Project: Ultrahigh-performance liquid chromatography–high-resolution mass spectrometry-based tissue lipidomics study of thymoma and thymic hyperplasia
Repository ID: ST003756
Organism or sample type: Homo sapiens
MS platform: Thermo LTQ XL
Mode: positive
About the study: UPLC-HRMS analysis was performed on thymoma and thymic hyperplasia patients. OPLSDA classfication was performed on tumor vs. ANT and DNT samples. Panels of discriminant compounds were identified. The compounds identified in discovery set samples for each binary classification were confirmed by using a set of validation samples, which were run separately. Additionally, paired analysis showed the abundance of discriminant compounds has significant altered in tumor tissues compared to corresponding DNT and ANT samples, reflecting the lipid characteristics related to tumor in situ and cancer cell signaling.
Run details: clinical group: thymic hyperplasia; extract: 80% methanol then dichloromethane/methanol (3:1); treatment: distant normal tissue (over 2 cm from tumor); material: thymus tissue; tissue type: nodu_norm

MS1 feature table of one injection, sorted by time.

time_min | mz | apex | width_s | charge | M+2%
16.23 | 312.362 | 2.6e3 | 16 | - | -
16.23 | 117.101 | 2.6e3 | 34 | - | -
16.23 | 692.689 | 2.3e3 | 14 | - | -
16.25 | 804.705 | 3.9e4 | 13 | 1 | -
16.25 | 832.736 | 3.6e4 | 10 | 1 | 11
16.25 | 899.771 | 4.4e3 | 14 | - | -
16.25 | 722.642 | 3.5e3 | 7 | - | -
16.25 | 726.694 | 3.0e3 | 4 | - | -
16.25 | 359.010 | 2.9e3 | 71 | - | -
16.27 | 856.736 | 9.5e3 | 8 | 1 | -
16.27 | 884.768 | 9.0e3 | 5 | 1 | -
16.27 | 882.751 | 8.1e3 | 6 | 1 | -
16.27 | 910.784 | 7.3e3 | 6 | 1 | -
16.27 | 116.081 | 2.8e3 | 7 | - | -
16.29 | 974.814 | 2.5e4 | 6 | 1 | 26
16.29 | 771.644 | 5.1e3 | 10 | - | -
16.29 | 457.434 | 2.8e3 | 22 | - | -
16.29 | 896.850 | 2.5e3 | 5 | - | -
16.31 | 893.797 | 6.5e3 | 17 | - | -
16.31 | 158.964 | 5.9e3 | 31 | - | -
16.31 | 925.723 | 4.7e3 | 10 | 1 | -
16.31 | 923.764 | 3.2e3 | 5 | - | -
16.32 | 823.675 | 2.1e4 | 5 | 1 | -
16.32 | 797.660 | 1.1e4 | 6 | 1 | -
16.32 | 839.649 | 6.9e3 | 5 | 1 | -
16.32 | 133.105 | 4.1e3 | 7 | - | -
16.32 | 821.717 | 3.9e3 | 3 | - | -
16.34 | 813.636 | 3.7e3 | 5 | - | -
16.34 | 224.956 | 3.5e3 | 34 | - | -
16.34 | 902.814 | 2.4e3 | 5 | - | -
16.36 | 849.691 | 2.0e4 | 6 | 1 | 14
16.36 | 892.793 | 8.2e3 | 17 | - | -
16.36 | 724.678 | 4.7e3 | 15 | 1 | -
16.36 | 824.770 | 3.1e3 | 16 | - | -
16.36 | 146.173 | 2.6e3 | 33 | - | -
16.36 | 722.698 | 2.3e3 | 9 | - | -
16.37 | 830.721 | 8.7e3 | 20 | 1 | -
16.37 | 865.664 | 5.7e3 | 8 | 1 | -
16.37 | 748.715 | 4.1e3 | 15 | 1 | -
16.37 | 211.187 | 2.5e3 | 4 | - | -
16.39 | 871.709 | 5.7e3 | 7 | - | -
16.41 | 1069.347 | 5.1e4 | 7 | 1 | 51
16.41 | 1068.345 | 3.9e4 | 8 | - | -
16.41 | 820.719 | 1.2e4 | 11 | - | -
16.41 | 897.859 | 7.7e3 | 5 | 1 | -
16.41 | 897.694 | 5.9e3 | 6 | - | -
16.41 | 948.859 | 5.4e3 | 6 | - | -
16.41 | 121.119 | 4.6e3 | 25 | - | -
16.41 | 280.263 | 2.9e3 | 89 | - | -
16.42 | 901.721 | 5.9e4 | 8 | 1 | 17
16.42 | 102.980 | 2.5e4 | 7 | - | -
16.42 | 794.705 | 1.1e4 | 6 | - | -
16.42 | 224.195 | 1.0e4 | 7 | 2 | -
16.42 | 897.684 | 9.9e3 | 7 | 1 | -
16.42 | 198.653 | 7.2e3 | 14 | - | -
16.42 | 1039.836 | 6.3e3 | 9 | 1 | -
16.42 | 937.793 | 6.2e3 | 6 | - | -
16.42 | 224.446 | 5.3e3 | 7 | - | -
16.42 | 938.814 | 5.1e3 | 8 | - | -
16.42 | 151.061 | 4.1e3 | 13 | - | -
16.42 | 231.203 | 3.8e3 | 7 | - | -
16.42 | 852.764 | 3.3e3 | 11 | - | -
16.42 | 632.631 | 3.2e3 | 26 | - | -
16.42 | 393.289 | 2.5e3 | 11 | - | -
16.44 | 917.695 | 2.9e4 | 9 | 1 | 13
16.44 | 974.813 | 2.4e4 | 7 | 1 | -
16.44 | 897.740 | 2.1e4 | 9 | 1 | 17
16.44 | 953.832 | 1.7e4 | 8 | - | -
16.44 | 897.809 | 1.7e4 | 6 | 1 | -
16.44 | 1096.376 | 1.3e4 | 8 | 1 | 100
16.44 | 273.493 | 1.2e4 | 9 | - | -
16.44 | 895.760 | 1.2e4 | 4 | - | -
16.44 | 891.680 | 1.0e4 | 11 | - | -
16.44 | 925.749 | 6.6e3 | 6 | - | -
16.44 | 429.295 | 6.6e3 | 12 | - | -
16.44 | 980.859 | 6.1e3 | 8 | 1 | -
16.44 | 792.730 | 5.8e3 | 13 | - | -
16.44 | 217.691 | 4.9e3 | 7 | - | -
16.44 | 531.349 | 4.4e3 | 19 | - | -
16.44 | 787.667 | 3.3e3 | 8 | - | -
16.44 | 914.779 | 3.1e3 | 9 | 1 | -
16.44 | 231.453 | 3.0e3 | 5 | - | -
16.44 | 196.687 | 3.0e3 | 11 | - | -
16.44 | 196.848 | 2.7e3 | 5 | - | -
16.44 | 315.401 | 2.6e3 | 13 | - | -
16.44 | 880.743 | 2.6e3 | 10 | - | -
16.44 | 205.074 | 2.3e3 | 13 | - | -
16.44 | 879.780 | 2.2e3 | 14 | - | -
16.46 | 946.782 | 6.3e4 | 6 | 1 | -
16.46 | 875.707 | 2.9e4 | 10 | 1 | -
16.46 | 924.768 | 1.5e4 | 7 | - | -
16.46 | 196.768 | 1.3e4 | 8 | - | -
16.46 | 898.825 | 1.2e4 | 9 | 1 | -
16.46 | 871.792 | 8.5e3 | 9 | - | -
16.46 | 954.848 | 4.6e3 | 5 | - | -
16.46 | 618.183 | 4.5e3 | 13 | - | -
16.46 | 198.661 | 4.3e3 | 14 | - | -
16.46 | 965.908 | 4.0e3 | 13 | - | -
16.46 | 910.764 | 3.1e3 | 14 | - | -
16.46 | 811.798 | 3.0e3 | 8 | - | -
